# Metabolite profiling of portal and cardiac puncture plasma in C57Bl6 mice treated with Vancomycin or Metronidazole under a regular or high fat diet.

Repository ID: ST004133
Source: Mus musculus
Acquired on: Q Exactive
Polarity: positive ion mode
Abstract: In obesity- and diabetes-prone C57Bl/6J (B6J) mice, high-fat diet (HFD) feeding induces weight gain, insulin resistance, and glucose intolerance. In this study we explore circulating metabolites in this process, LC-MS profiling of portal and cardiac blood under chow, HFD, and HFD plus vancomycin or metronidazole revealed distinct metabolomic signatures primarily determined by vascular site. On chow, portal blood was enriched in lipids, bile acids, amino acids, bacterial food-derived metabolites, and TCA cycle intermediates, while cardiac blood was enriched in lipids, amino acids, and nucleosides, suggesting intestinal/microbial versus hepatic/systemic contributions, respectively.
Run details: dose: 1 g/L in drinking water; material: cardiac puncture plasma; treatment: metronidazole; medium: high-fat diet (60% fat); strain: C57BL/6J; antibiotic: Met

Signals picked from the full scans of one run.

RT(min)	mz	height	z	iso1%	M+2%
1.93	139.075	7.7e5	-	-	-
1.93	253.118	7.1e5	-	-	-
1.93	452.392	6.1e5	-	-	-
1.93	508.205	5.3e5	-	-	-
1.93	306.189	4.5e5	-	-	-
1.93	247.189	4.4e5	-	-	-
1.93	708.445	4.3e5	1	70	-
1.93	215.163	4.3e5	-	-	-
1.93	363.307	4.2e5	-	-	-
1.93	391.147	4.0e5	-	-	-
1.93	405.126	3.6e5	-	-	-
1.93	782.642	3.5e5	-	-	-
1.93	386.140	3.3e5	-	-	-
1.93	198.111	3.3e5	-	-	-
1.93	197.153	3.3e5	-	-	-
1.93	226.106	3.3e5	-	-	-
1.93	109.064	2.9e5	-	-	-
1.93	466.407	2.9e5	-	-	-
1.93	313.116	2.5e5	-	-	-
1.93	436.230	2.4e5	-	-	-
1.93	293.194	2.3e5	-	-	-
1.93	421.157	2.2e5	-	-	-
1.93	249.131	2.2e5	-	-	-
1.93	344.150	1.9e5	-	-	-
1.93	200.200	1.8e5	-	-	-
1.93	201.147	1.8e5	-	-	-
1.93	615.428	2.5e6	1	33	7
1.93	755.553	2.0e6	1	50	14
1.93	289.162	1.6e6	1	15	-
1.93	243.121	1.5e6	1	15	-
1.93	263.147	1.3e6	-	-	-
1.93	402.085	1.3e6	1	14	-
1.93	211.168	1.1e6	-	-	-
1.93	256.225	9.6e5	-	-	-
1.93	183.101	9.3e5	-	-	-
1.93	198.075	9.0e5	-	-	-
1.93	784.659	8.9e5	-	-	-
1.93	700.566	8.9e5	1	50	-
1.93	738.527	8.6e5	1	61	-
1.93	785.662	7.3e5	-	-	-
1.93	438.376	6.9e5	-	-	-
1.93	280.173	6.6e5	-	-	-
1.93	167.069	6.5e5	-	-	-
1.93	424.360	6.4e5	-	-	-
1.93	377.168	6.3e5	-	-	-
1.93	462.264	6.0e5	-	-	-
1.93	559.170	4.6e5	1	33	-
1.93	345.142	4.6e5	-	-	-
1.93	175.147	4.2e5	-	-	-
1.93	359.121	4.2e5	-	-	-
1.93	783.585	4.2e5	1	45	-
1.93	219.121	4.0e5	-	-	-
1.93	756.627	3.9e5	-	-	-
1.93	205.106	3.2e5	-	-	-
1.93	326.303	3.1e5	-	-	-
1.93	285.130	3.1e5	-	-	-
1.93	370.059	2.9e5	-	-	-
1.93	183.077	2.7e5	-	-	-
1.93	212.163	2.7e5	-	-	-
1.93	300.287	2.6e5	-	-	-
1.93	468.387	2.6e5	-	-	-
1.93	718.575	2.5e5	-	-	-
1.93	736.511	2.5e5	-	-	-
1.93	254.210	2.4e5	-	-	-
1.93	510.202	2.4e5	-	-	-
1.93	316.246	2.3e5	-	-	-
1.93	526.215	2.2e5	-	-	-
1.93	143.106	2.0e5	-	-	-
1.93	358.109	1.9e5	-	-	-
1.93	298.272	1.7e5	-	-	-
1.93	244.189	2.6e6	1	14	-
1.93	181.025	2.1e6	-	-	-
1.93	76.272	1.6e6	-	-	-
1.93	153.090	1.6e6	1	18	-
1.93	198.052	1.5e6	-	-	-
1.93	361.137	1.3e6	1	22	-
1.93	242.210	1.0e6	1	14	-
1.93	76.271	9.9e5	-	-	-
1.93	347.219	9.8e5	1	27	-
1.93	394.219	9.5e5	-	-	-
1.93	342.064	6.8e5	-	-	-
1.93	76.384	5.5e5	-	-	-
1.93	212.091	5.5e5	-	-	-
1.93	152.070	5.1e5	-	-	-
1.93	279.091	4.9e5	-	-	-
1.93	172.169	4.0e5	-	-	-
1.93	154.085	3.8e5	-	-	-
1.93	287.194	3.8e5	-	-	-
1.93	261.131	3.7e5	-	-	-
1.93	179.142	3.6e5	-	-	-
1.93	416.200	3.5e5	-	-	-
1.93	149.095	3.2e5	-	-	-
1.93	200.163	2.9e5	-	-	-
1.93	242.173	2.8e5	-	-	-
1.93	76.383	2.8e5	-	-	-
1.93	216.158	2.7e5	-	-	-
1.93	223.987	2.6e5	-	-	-
1.93	198.148	2.5e5	-	-	-
1.93	265.080	2.5e5	-	-	-
1.93	190.143	2.4e5	-	-	-
1.93	186.148	2.2e5	-	-	-
1.93	511.346	2.2e5	-	-	-
1.93	389.167	2.1e5	-	-	-
1.93	335.219	2.0e5	-	-	-
1.93	377.131	2.0e5	-	-	-
1.93	270.204	2.0e5	-	-	-
1.93	111.080	1.9e5	-	-	-
1.93	240.194	1.9e5	-	-	-
1.93	229.178	1.8e5	-	-	-
1.93	102.709	1.8e5	-	-	-
1.93	526.428	1.7e5	-	-	-
1.93	319.126	1.6e5	-	-	-
1.94	258.058	8.5e5	-	-	-
1.94	302.230	5.6e5	-	-	-
1.94	216.195	5.4e5	-	-	-
1.94	169.121	2.2e5	-	-	-
1.94	299.267	1.7e5	-	-	-
1.94	246.058	1.2e6	1	11	-
1.94	167.106	6.2e5	-	-	-
1.94	173.116	5.9e5	-	-	-
1.94	232.042	3.9e5	-	-	-
1.94	256.189	2.8e5	-	-	-
1.94	132.530	2.8e5	-	-	-
1.94	230.047	2.8e5	-	-	-
1.94	328.318	2.4e5	-	-	-
1.94	115.075	2.1e5	-	-	-
1.94	180.158	1.7e5	-	-	-
1.94	278.158	1.6e5	-	-	-
1.95	163.132	1.2e6	-	-	-
1.95	71.085	7.5e5	-	-	-
1.95	131.533	5.5e5	-	-	-
1.95	304.298	5.2e5	1	22	-
1.95	288.215	5.0e5	-	-	-
1.95	274.199	2.9e5	-	-	-
1.95	395.223	1.9e5	-	-	-
1.95	73.064	1.9e5	-	-	-
1.95	646.144	1.8e5	-	-	-
1.95	207.158	1.8e6	-	-	-
1.95	158.026	1.3e6	-	-	-
1.95	728.163	2.5e5	1	42	41
1.95	279.230	1.9e5	-	-	-
1.96	141.000	4.1e5	-	-	-
1.96	105.090	3.1e5	-	-	-
1.96	111.020	4.8e5	-	-	-
1.96	683.128	4.7e5	-	-	-
1.96	262.178	3.4e5	1	22	-
1.97	682.121	5.9e5	-	-	-
1.97	269.184	3.9e5	-	-	-
1.97	332.329	2.9e5	-	-	-
1.97	224.184	2.5e5	-	-	-
1.97	131.106	2.5e5	-	-	-
1.97	684.117	2.3e5	1	63	-
1.97	208.161	2.1e5	-	-	-
1.97	247.073	1.8e5	-	-	-
1.97	286.210	4.7e5	-	-	-
1.97	232.068	4.2e5	-	-	-
1.97	190.085	4.0e5	-	-	-
1.97	87.080	3.3e5	-	-	-
1.97	219.021	3.3e5	-	-	-
1.97	133.085	1.8e5	-	-	-
1.97	244.062	9.1e5	1	14	-
1.97	83.060	8.5e5	-	-	-
1.97	461.855	1.9e5	-	-	-
1.97	463.853	1.7e5	-	-	-
1.98	140.106	4.2e5	-	-	-
1.98	130.049	2.5e5	-	-	-
1.98	182.019	2.4e5	-	-	-
1.98	250.054	2.3e5	-	-	-
1.98	214.077	1.7e5	-	-	-
1.98	130.158	1.6e5	-	-	-
1.98	145.060	2.7e5	-	-	-
1.99	283.173	3.9e5	-	-	-
1.99	206.065	3.2e5	-	-	-
2.00	174.050	4.2e5	-	-	-
2.00	274.076	1.2e6	-	-	-
2.00	189.069	1.0e6	-	-	-
2.00	300.199	6.3e5	-	-	-
2.00	233.075	2.5e5	-	-	-
2.01	338.048	1.4e6	-	-	-
2.01	336.050	7.0e5	-	-	-
2.01	448.048	5.5e5	-	-	-
2.01	342.042	4.7e5	-	-	-
2.01	179.039	4.4e5	-	-	-
2.01	177.043	4.3e5	-	-	-
2.01	217.055	3.7e5	-	-	-
2.01	344.225	2.8e5	-	-	-
2.01	713.061	1.5e6	1	9	86
2.01	711.064	1.3e6	1	10	-
2.01	340.045	1.1e6	-	-	-
2.01	446.051	9.1e5	-	-	-
2.01	444.054	8.0e5	-	-	-
2.01	717.055	6.5e5	1	9	48
2.01	499.054	6.5e5	-	-	-
2.01	709.067	6.0e5	-	-	-
2.01	497.057	5.0e5	-	-	-
2.01	287.042	3.5e5	-	-	-
2.01	391.051	3.3e5	-	-	-
2.01	283.048	3.2e5	-	-	-
2.01	442.057	2.9e5	-	-	-
2.01	450.045	2.4e5	-	-	-
2.01	240.151	1.7e5	-	-	-
2.02	501.051	5.1e5	-	-	-
2.02	285.045	5.1e5	-	-	-
2.02	393.048	3.3e5	-	-	-
2.02	196.125	3.0e5	-	-	-
2.02	503.048	2.4e5	-	-	-
2.02	251.184	2.3e5	-	-	-
2.02	395.045	1.7e5	-	-	-
2.03	74.096	2.2e6	1	5	-
2.04	102.127	4.8e5	-	-	-
2.04	460.266	3.1e5	-	-	-
2.04	350.251	1.7e5	-	-	-
2.04	369.349	1.5e6	1	28	-
2.04	232.153	7.8e5	1	15	-
2.04	690.612	1.7e5	1	62	-
2.06	130.060	4.9e5	-	-	-
2.09	85.039	2.1e5	-	-	-
2.18	172.071	9.1e5	-	-	-
2.20	172.071	9.4e5	-	-	-
2.20	624.442	2.4e5	1	33	-
2.20	250.986	2.8e5	-	-	-
2.22	206.101	2.0e5	-	-	-
2.23	144.981	7.5e5	-	-	-
2.23	146.979	3.8e5	-	-	-
2.24	225.998	1.2e6	1	9	9
2.25	271.152	1.4e6	1	14	-
2.25	289.162	3.2e5	-	-	-
2.25	253.141	2.4e5	1	19	-
2.25	333.188	3.3e5	-	-	-
2.26	372.125	8.4e5	1	17	-
2.27	371.121	3.0e5	-	-	-
2.28	336.235	8.2e5	1	19	-
2.28	313.160	1.3e6	1	16	-
2.30	203.090	1.5e6	1	11	3
2.30	195.075	2.0e5	-	-	-
2.30	121.064	1.7e5	-	-	-
2.30	112.075	1.7e5	-	-	-
2.30	158.153	1.6e5	-	-	-
2.30	220.117	1.2e6	1	9	-
2.30	248.147	8.7e5	1	14	-
2.30	234.132	8.2e5	1	11	-
2.30	380.334	3.2e5	1	26	-
2.30	299.144	3.2e5	-	-	-
2.30	141.054	2.9e5	-	-	-
2.30	218.109	2.2e5	-	-	-
2.30	205.106	2.1e5	-	-	-
2.30	163.074	2.0e5	-	-	-
2.31	241.142	2.3e6	1	14	-
2.31	151.075	2.2e6	1	10	-
2.31	123.080	2.1e6	1	10	-
2.31	173.080	1.3e6	1	9	-
2.31	256.225	1.2e6	1	15	-
2.31	277.162	1.1e6	1	15	-
2.31	155.069	9.4e5	1	8	-
2.31	137.059	8.2e5	1	11	-
2.31	315.131	8.1e5	1	20	-
2.31	159.064	6.2e5	-	-	-
2.31	225.111	5.9e5	1	14	-
2.31	373.137	3.7e5	1	22	-
2.31	172.169	3.1e5	-	-	-
2.31	113.059	2.6e5	-	-	-
2.31	149.059	2.3e5	-	-	-
2.31	127.075	2.3e5	-	-	-
2.31	181.085	2.3e5	-	-	-
2.31	186.083	2.2e5	-	-	-
2.31	544.226	1.6e5	-	-	-
2.31	243.121	2.1e6	1	12	-
2.31	261.131	4.4e5	-	-	-
2.31	137.095	3.7e5	-	-	-
2.31	81.069	2.3e5	-	-	-
2.31	211.168	2.2e6	1	14	-
2.31	193.158	1.7e6	1	15	-
2.31	273.252	1.2e6	1	17	-
2.31	173.116	1.1e6	1	8	-
2.31	141.090	1.0e6	-	-	-
2.31	155.106	8.4e5	1	8	-
2.31	175.147	7.8e5	1	14	-
2.31	95.085	4.3e5	-	-	-
2.31	540.231	3.9e5	1	34	-
2.31	167.106	3.5e5	-	-	-
2.31	258.205	3.1e5	-	-	-
2.31	391.147	2.4e5	-	-	-
2.31	154.085	2.3e5	-	-	-
2.31	190.143	2.3e5	-	-	-
2.31	240.194	2.2e5	-	-	-
2.31	254.210	2.0e5	-	-	-
2.31	272.220	1.9e5	-	-	-
2.31	496.205	1.8e5	-	-	-
2.31	246.168	1.8e5	-	-	-
2.31	328.318	1.6e5	-	-	-
2.32	153.090	1.2e6	1	9	-
2.32	285.129	1.1e6	1	11	-
2.32	166.085	7.2e5	-	-	-
2.32	197.153	6.7e5	1	14	-
2.32	438.376	5.3e5	-	-	-
2.32	377.168	5.1e5	1	23	-
2.32	559.170	5.0e5	1	24	-
2.32	179.142	4.6e5	-	-	-
2.32	211.132	4.5e5	-	-	-
2.32	131.106	4.1e5	-	-	-
2.32	265.080	4.1e5	-	-	-
2.32	87.080	3.5e5	-	-	-
2.32	250.176	3.5e5	-	-	-
2.32	105.090	3.1e5	-	-	-
2.32	345.142	3.0e5	-	-	-
2.32	161.132	2.9e5	-	-	-
2.32	209.116	2.8e5	-	-	-
2.32	152.070	2.6e5	-	-	-
2.32	109.101	2.4e5	-	-	-
2.32	300.287	2.3e5	-	-	-
2.32	278.158	1.9e5	-	-	-
2.32	303.178	1.9e5	-	-	-
2.32	116.106	1.8e5	-	-	-
2.32	178.085	1.8e5	-	-	-
2.32	105.069	1.7e5	-	-	-
2.32	149.095	1.6e5	-	-	-
2.32	217.161	3.6e5	-	-	-
2.32	466.407	2.6e5	1	31	-
2.32	73.064	2.6e5	-	-	-
2.32	346.146	2.3e5	-	-	-
2.32	215.163	1.9e5	-	-	-
2.33	246.058	8.0e5	-	-	-
2.33	363.217	5.0e5	-	-	-
2.33	191.127	2.6e5	-	-	-
2.33	159.101	2.1e5	-	-	-
2.33	289.246	1.7e5	-	-	-
2.33	308.204	7.9e5	-	-	-
2.33	200.163	7.3e5	1	14	-
2.33	224.184	6.0e5	1	14	-
2.33	279.091	5.9e5	1	20	-
2.33	212.163	5.8e5	-	-	-
2.33	452.391	4.0e5	1	29	-
2.33	218.153	1.7e5	-	-	-
2.34	615.428	2.4e6	1	32	8
2.34	195.101	1.3e6	1	12	-
2.34	177.090	9.1e5	1	14	-
2.34	230.174	5.8e5	1	18	-
2.34	253.052	5.4e5	1	11	-
2.34	370.059	3.0e5	-	-	-
2.34	224.090	2.3e5	-	-	-
2.34	319.126	2.3e5	-	-	-
2.34	145.060	2.0e5	-	-	-
2.34	182.019	1.9e5	-	-	-
2.34	189.063	2.6e5	-	-	-
2.35	276.178	7.0e5	1	20	-
2.35	232.068	6.1e5	-	-	-
2.35	276.128	1.7e5	-	-	-
2.35	424.360	5.3e5	-	-	-
2.35	244.225	4.1e5	1	16	-
2.35	249.031	2.0e5	-	-	-
2.35	139.075	5.8e5	1	11	-
2.35	210.111	1.7e5	-	-	-
2.36	186.148	3.3e5	1	14	-
2.36	342.064	8.1e5	-	-	-
2.37	274.076	2.4e6	1	8	-
2.37	203.076	7.4e5	1	7	-
2.37	191.106	4.3e5	1	12	-
2.37	102.091	2.3e5	-	-	-
2.37	171.050	2.1e5	-	-	-
2.37	217.055	7.1e5	1	8	-
2.37	144.981	3.8e5	-	-	-
2.37	146.979	2.8e5	-	-	-
2.37	173.070	2.6e5	-	-	-
2.37	169.133	1.8e5	-	-	-
2.38	216.158	5.7e5	-	-	-
2.38	198.148	3.9e5	-	-	-
2.38	242.173	3.6e5	1	14	-
2.38	361.137	1.3e6	1	19	-
2.38	242.210	8.8e5	-	-	-
2.38	174.050	6.7e5	-	-	-
2.38	302.230	4.7e5	1	18	-
2.38	128.045	4.5e5	-	-	-
2.39	394.219	1.4e6	1	23	4
2.39	212.091	2.4e5	-	-	-
2.40	194.080	1.7e5	-	-	-
2.41	172.132	9.6e5	-	-	-
2.41	149.026	6.6e5	-	-	-
2.42	172.071	1.8e6	-	-	-
2.43	172.071	2.0e6	-	-	-
2.43	288.215	6.8e5	1	16	-
2.43	219.021	5.9e5	1	12	-
2.43	169.060	3.2e5	-	-	-
2.44	184.132	3.4e5	-	-	-
2.44	190.085	5.6e5	-	-	-
2.45	369.349	8.4e5	1	28	-
2.45	137.070	2.8e5	-	-	-
2.45	202.143	3.2e5	-	-	-
2.48	682.121	2.4e5	1	69	-
2.48	217.198	2.3e5	-	-	-
2.48	200.091	2.3e5	-	-	-
2.48	173.164	2.1e5	-	-	-
2.49	172.071	1.6e6	-	-	-
2.49	132.101	2.0e6	-	-	-
2.51	216.194	1.7e6	-	-	-
2.51	274.199	6.1e5	-	-	-
2.51	170.117	9.1e5	1	11	5
2.51	332.252	3.7e5	-	-	-
2.51	260.111	1.8e5	-	-	-
2.51	372.125	2.1e5	-	-	-
2.51	347.157	1.7e5	-	-	-
